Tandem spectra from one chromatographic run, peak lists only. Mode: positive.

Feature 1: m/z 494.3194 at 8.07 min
447.3461,15  421.2299,43  383.1767,19  365.1672,999  327.1156,14
309.1046,866  253.0420,400  147.1168,13

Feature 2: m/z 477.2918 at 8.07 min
447.3468,12  365.1671,285  327.1171,11  309.1044,879  271.0525,12
253.0420,999  193.1210,12  171.1377,17  147.1165,35

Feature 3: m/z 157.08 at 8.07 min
157.0836,245  139.1115,11  133.9745,181  116.9723,17  115.9642,999

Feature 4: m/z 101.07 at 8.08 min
101.1078,92  101.0793,315  101.0713,999

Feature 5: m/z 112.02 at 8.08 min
104.9522,497  100.9571,999

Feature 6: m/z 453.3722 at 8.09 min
393.3511,549  269.2259,139  255.2104,226  243.2104,323  241.1948,176
215.1793,282  213.1636,247  203.1792,335  201.1637,241  199.1481,118
189.1637,102  187.1480,191  179.1791,121  175.1480,187  173.1323,164
149.1324,175  137.1324,999  135.1167,131  123.1169,411  121.1012,140
109.1014,380  107.0859,121

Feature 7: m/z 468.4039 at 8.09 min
447.3466,19  390.1359,11  283.7723,13  237.8985,10  195.1378,359
177.1273,999  159.1167,284  153.0917,11  149.1324,313  139.0754,22
135.1168,458  135.0805,40  133.1015,100  131.0857,18  121.1014,24
121.0650,137  119.0856,41  115.0754,14  107.0859,104  105.0700,10
101.0601,52

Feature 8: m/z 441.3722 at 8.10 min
441.3719,999  303.2311,263  271.2417,361  257.2260,372  245.2261,427
231.2104,272  217.1945,143  205.1949,162  189.1635,226  175.1479,328
163.1480,197  161.1324,289  149.1323,362  147.1166,295  137.1324,399
135.1168,457  133.1011,392  123.1169,561  121.1013,741  119.0856,249
109.1014,741  107.0857,401

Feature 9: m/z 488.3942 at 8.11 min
383.3157,114  355.2840,999  327.2523,831  299.2219,630  285.0304,28
271.1898,622  183.1742,208  155.1429,392  137.1324,118  127.1116,721
109.1014,276  109.0655,29  109.0158,29

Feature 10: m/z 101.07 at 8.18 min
101.1076,39  101.0792,257  101.0713,999

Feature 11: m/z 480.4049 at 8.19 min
447.3472,13  445.3669,17  417.3680,12  403.3561,17  399.3622,11
179.1063,246  177.0905,46  161.0959,646  151.1116,50  143.0853,54
137.0594,32  135.1167,40  133.1012,337  123.1169,38  121.1013,46
121.0653,16  119.0858,31  111.0443,999  109.1017,18  109.0651,30
107.0858,165  105.0702,56

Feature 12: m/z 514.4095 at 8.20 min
409.3309,999  381.2990,406  353.2669,240  327.2524,437  325.2372,199
299.2209,370  297.2059,904  271.1902,397  243.1586,950  185.0811,175
183.1745,267  155.1426,160  143.0705,189  135.1167,896  127.1119,286
125.0960,226  125.0601,414  123.1168,169  121.1015,191  109.1014,372
109.0650,897  107.0859,438

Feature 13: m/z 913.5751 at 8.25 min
913.5815,999  751.5334,200  740.4001,9  685.3778,97  659.3603,135
657.3443,209  631.3278,196  629.3906,49  497.3038,16  495.2919,19
493.2628,10  469.2757,50  405.1357,31  347.0952,12  325.0766,18
268.9788,18  256.9789,19  254.9987,51  254.9625,44  240.9827,35
117.0906,11  101.0596,10

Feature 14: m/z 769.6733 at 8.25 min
769.6704,69  487.3008,23  485.2880,267  297.1007,19  283.0848,49
281.1051,47  268.9908,12  267.0901,18  248.9908,81  247.0117,263
232.9956,180  231.0170,14  230.9804,98  229.0011,999  214.9857,384
213.0063,251  200.1139,16  198.9909,103  197.0118,158  133.0849,15
117.0919,15

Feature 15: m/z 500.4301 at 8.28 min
447.3423,25  379.1587,12  349.9569,13  305.3539,14  305.3198,26
265.2315,12  215.1028,16  143.0700,619  137.1321,44  136.1670,12
131.0699,17  125.1324,21  125.0597,999  123.1168,75  115.0755,81
113.0597,28  111.1170,99  109.1013,181

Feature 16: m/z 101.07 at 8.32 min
101.1077,158  101.0792,156  101.0713,999  101.0348,230

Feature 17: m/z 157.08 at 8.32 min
157.0837,518  139.1111,21  133.9745,180  116.9720,14  115.9642,999

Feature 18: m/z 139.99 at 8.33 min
139.9876,28  123.0920,26  122.0714,111  116.9721,999

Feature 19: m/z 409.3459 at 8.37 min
409.3460,999  391.3373,52  269.1892,75  257.0438,24  189.1633,22
173.0958,202  163.1482,22  161.1321,24  161.0956,23  147.0803,177
145.1014,30  137.1323,33  135.1166,34  133.1013,24  123.1169,31
121.1012,33  121.0650,68  119.0855,26  111.1173,29  109.1014,60
107.0856,27  107.0495,27

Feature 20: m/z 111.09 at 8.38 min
111.0918,999  102.9566,21  100.0149,6

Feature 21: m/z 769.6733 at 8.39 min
485.2899,88  447.3473,15  435.2763,30  299.0776,14  297.0996,32
283.0845,35  281.1050,36  267.0892,62  248.9902,63  247.0115,231
232.9957,152  231.0167,16  230.9806,73  229.0011,999  223.0272,11
217.0019,27  214.9855,391  213.0063,299  210.9901,17  198.9903,90
197.0111,165  117.0911,15

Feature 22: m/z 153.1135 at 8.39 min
153.1133,999  136.0868,266  135.9705,30  135.1169,95  126.1023,22
117.9595,78  112.0871,800  112.0183,14  111.0919,221  111.0798,161
111.0365,14  110.0715,302  109.1011,34  109.0760,20  107.0859,31
101.0117,36

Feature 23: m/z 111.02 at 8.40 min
102.9566,999

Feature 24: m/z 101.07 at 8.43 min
101.1077,290  101.0793,172  101.0714,999  101.0349,356

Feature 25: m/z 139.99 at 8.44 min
139.9875,26  123.0914,60  123.0557,15  122.0714,305  116.9720,999

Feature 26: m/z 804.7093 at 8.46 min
769.6726,852  451.2729,34  449.2931,98  435.2770,128  323.2581,356
299.0785,42  297.0998,42  283.0850,80  281.1056,104  267.0896,135
251.1023,29  248.9906,48  247.0112,225  232.9962,138  230.9804,53
229.0010,999  214.9858,390  213.0061,308  198.9908,101  197.0119,117
184.0738,30  101.0597,31

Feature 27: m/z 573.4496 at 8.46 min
573.4485,494  463.3797,28  457.3334,22  358.7619,17  323.0522,15
317.2083,280  293.1728,19  289.1772,166  275.1605,36  271.1897,99
264.1124,16  263.2386,15  261.1458,999  246.2288,19  147.1165,19
141.1269,15  127.1114,20  123.1168,24  119.0849,18  111.1168,21
109.1014,23  107.0857,25

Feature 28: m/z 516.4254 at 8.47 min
499.3595,29  439.3768,34  411.3461,944  383.3150,351  355.2837,107
327.2537,66  299.2209,35  271.1895,147  267.2671,33  243.1838,17
243.1587,816  239.2363,82  215.1275,999  183.1737,22  155.1431,65
145.0863,21  137.1324,63  127.1117,88  125.1324,16  123.1169,75
111.1169,60  109.1013,210

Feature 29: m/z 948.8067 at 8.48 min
769.6721,812  601.4860,746  493.2652,103  435.2785,125  339.0926,108
325.0774,195  299.0790,117  297.0995,114  283.0838,133  281.1056,220
268.9780,110  267.0892,160  254.9978,194  254.9623,261  247.0115,233
240.9826,144  232.9962,111  229.0013,999  214.9856,272  213.0060,311
198.9909,95  197.0108,175

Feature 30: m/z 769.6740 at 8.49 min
769.6652,86  485.2884,104  447.3451,11  435.2764,31  299.0788,29
283.0841,41  281.1038,42  267.0900,69  248.9912,83  247.0117,192
232.9960,169  231.0170,29  230.9806,86  229.0012,999  217.0017,27
214.9854,396  213.0063,305  210.9905,30  198.9908,107  197.0113,154
196.9750,11

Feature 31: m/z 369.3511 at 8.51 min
369.3511,999  287.2731,135  259.2416,169  243.2103,204  233.2261,134
229.1944,131  215.1794,228  203.1790,201  201.1635,123  189.1636,187
175.1479,361  163.1478,135  161.1323,797  149.1324,332  147.1167,896
135.1167,570  133.1011,201  123.1169,233  121.1013,243  119.0856,153
109.1014,523  107.0857,166

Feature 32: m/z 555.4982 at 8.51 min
281.2466,298  263.2365,650  253.2523,266  245.2257,999  179.1428,286
165.1273,399  163.1478,348  161.1324,558  155.1426,420  151.1116,340
149.1324,437  147.1168,667  141.1272,450  137.1319,330  135.1169,267
133.1011,687  123.1169,521  121.1012,447  119.0858,332  111.1170,634
109.1015,786  107.0857,330

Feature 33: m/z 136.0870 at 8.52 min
136.0867,999  119.0606,66  109.0763,295  109.0113,14

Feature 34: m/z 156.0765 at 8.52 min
156.0798,248  139.1237,44  139.0739,512  128.0439,44  115.0506,50
114.0664,205  113.0709,58  110.0714,999

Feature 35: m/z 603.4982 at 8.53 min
603.4961,999  557.5033,23  321.2393,246  320.2309,7  319.1875,597
303.2292,6  227.2006,17

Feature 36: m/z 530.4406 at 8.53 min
425.3616,775  397.3324,224  369.3004,434  355.2851,175  341.2696,206
327.2518,123  313.2366,124  299.2219,286  285.2057,488  271.1898,999
257.1740,260  243.1585,174  227.2001,74  225.2211,128  211.2048,50
183.1740,64  155.1429,211  141.1272,286  127.1117,517  123.1170,151
113.0962,76  109.1014,442

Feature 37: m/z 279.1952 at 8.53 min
279.1943,15  261.1846,26  219.0564,16  173.1328,15  169.1222,42
169.1006,16  161.0960,23  151.1118,73  149.0959,138  149.0232,999
145.1009,20  135.1169,27  133.1012,54  125.0961,272  123.1172,19
121.1012,27  119.0855,48  111.0808,110  109.1011,42  109.0647,22
107.0861,80  105.0704,25

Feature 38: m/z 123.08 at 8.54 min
123.0794,999  113.8778,36  108.0558,48

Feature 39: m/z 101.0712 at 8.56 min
101.1077,376  101.0793,140  101.0714,999  101.0349,562

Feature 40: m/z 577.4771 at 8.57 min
557.4992,27  412.9841,13  321.2393,342  308.0912,18  228.2037,692
228.1811,25  227.7352,13  227.2003,999  195.0994,16  175.1647,16
109.1013,21

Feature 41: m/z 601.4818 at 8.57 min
396.3710,42  319.2234,876  317.1715,273  297.0995,50  281.1047,77
267.0895,63  247.0108,295  241.7964,43  232.9953,203  230.9807,81
229.7518,44  229.0009,999  214.9856,304  213.0065,259  197.0113,80
173.1991,37

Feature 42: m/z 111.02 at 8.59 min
111.0919,999  111.0677,31  111.0555,17  111.0443,11  110.0715,48

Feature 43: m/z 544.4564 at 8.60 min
462.9325,12  447.3493,39  411.3461,813  383.3151,507  355.3280,25
355.2838,768  331.2129,13  327.2524,999  324.3049,12  299.2212,423
229.1797,15  211.2057,82  183.1742,291  165.1639,21  155.1428,528
137.1324,119  127.1118,546  123.1167,90  111.1172,12  109.1014,395

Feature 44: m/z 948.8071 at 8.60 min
769.6733,750  601.4860,629  493.2668,130  435.2768,124  339.0928,113
325.0764,173  297.0999,97  283.0842,111  281.1044,175  268.9786,106
267.0887,129  256.9783,99  254.9982,206  254.9630,216  247.0121,195
240.9833,151  232.9960,156  229.0011,999  214.9858,269  213.0065,295
198.9907,86  197.0117,150

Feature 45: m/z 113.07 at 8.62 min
113.1074,999  113.0904,827  113.0838,150  113.0713,859  113.0598,152

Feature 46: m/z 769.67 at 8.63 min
769.6677,103  485.2847,87  435.2769,44  299.0795,28  297.0995,12
283.0826,51  281.1048,31  267.0890,44  248.9912,80  247.0116,245
232.9957,190  231.0162,27  230.9806,87  229.0011,999  223.0269,13
217.0018,26  214.9854,416  213.0061,288  210.9900,14  198.9904,117
197.0116,170  117.0910,13

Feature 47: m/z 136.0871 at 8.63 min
136.0867,999  121.0884,11  119.0604,60  109.0763,278  107.0604,21

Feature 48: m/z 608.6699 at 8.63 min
538.5907,321  522.5957,25  520.5808,472  510.5605,66  492.5478,68
454.5002,99  325.2933,19  311.3120,24  310.3467,18  310.3115,18
296.3326,24  282.3150,999  268.2993,80  195.0984,22  177.1274,16
141.0584,13  123.9359,12  118.1539,15

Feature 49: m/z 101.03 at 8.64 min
101.1076,450  101.0792,186  101.0713,999  101.0349,770

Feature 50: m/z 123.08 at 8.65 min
123.1168,59  123.0917,679  123.0794,999  123.0664,139

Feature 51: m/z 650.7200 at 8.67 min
538.5918,131  522.5959,131  520.5807,422  510.5610,12  496.5442,73
492.5504,94  478.5341,13  454.4949,22  296.3287,12  286.3103,12
282.3150,999  270.3149,10  268.2992,54  264.2689,31  254.2843,13
175.1324,25  117.0911,36  115.0753,23

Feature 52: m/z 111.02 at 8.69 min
111.0918,999  111.0677,32  111.0561,13  111.0443,7  110.0717,38

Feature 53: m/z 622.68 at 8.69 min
622.6765,14  611.9349,11  578.6596,13  534.5970,40  520.5786,46
510.5603,265  494.5642,235  492.5493,700  483.5407,10  468.5096,37
464.5187,76  352.3979,12  327.2522,14  324.3591,12  310.3449,12
296.3301,116  286.3107,11  282.3149,999  268.2986,82  254.2837,945
242.2827,15  240.2680,45

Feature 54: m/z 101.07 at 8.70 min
101.1076,481  101.0793,170  101.0713,999  101.0348,725

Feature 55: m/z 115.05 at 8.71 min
115.1231,180  115.0950,999  115.0869,264  115.0753,144  115.0502,446

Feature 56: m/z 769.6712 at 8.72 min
485.2850,81  449.2926,12  447.3482,14  435.2771,46  299.0794,23
297.1000,25  283.0834,33  281.1052,22  267.0895,58  248.9912,70
247.0115,247  232.9958,184  231.0170,14  230.9807,79  229.0010,999
217.0009,10  214.9855,380  213.0266,11  213.0061,322  210.9903,31
198.9907,116  197.0110,148

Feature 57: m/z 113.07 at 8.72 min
113.1074,999  113.0903,739  113.0711,574  113.0596,148

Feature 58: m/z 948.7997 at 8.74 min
769.6732,698  601.4854,622  577.3574,103  435.2763,119  339.0927,122
325.0775,211  297.1001,100  283.0845,100  281.1047,164  268.9779,119
267.0887,158  254.9986,212  254.9622,218  247.0117,197  240.9830,166
232.9963,119  230.9807,91  229.0010,999  214.9856,248  213.0059,269
198.9908,86  197.0115,192

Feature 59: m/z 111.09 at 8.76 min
111.0919,999  111.0677,20  111.0567,14  110.0716,40

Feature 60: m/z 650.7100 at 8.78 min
606.6934,22  538.5925,146  522.5952,139  522.5207,11  520.5806,464
496.5446,78  492.5482,87  478.5330,12  454.4984,26  296.3312,22
282.3149,999  270.3151,27  268.2990,58  256.2339,27  255.2316,27
254.2835,21

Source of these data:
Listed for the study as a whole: Homo sapiens, Felis catus
Mass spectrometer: qExactive
Extract: 70% methanol swab extract
Method: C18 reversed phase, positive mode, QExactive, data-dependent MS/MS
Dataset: Fermentation Festival Samples GNPS
Keywords: Fermentation
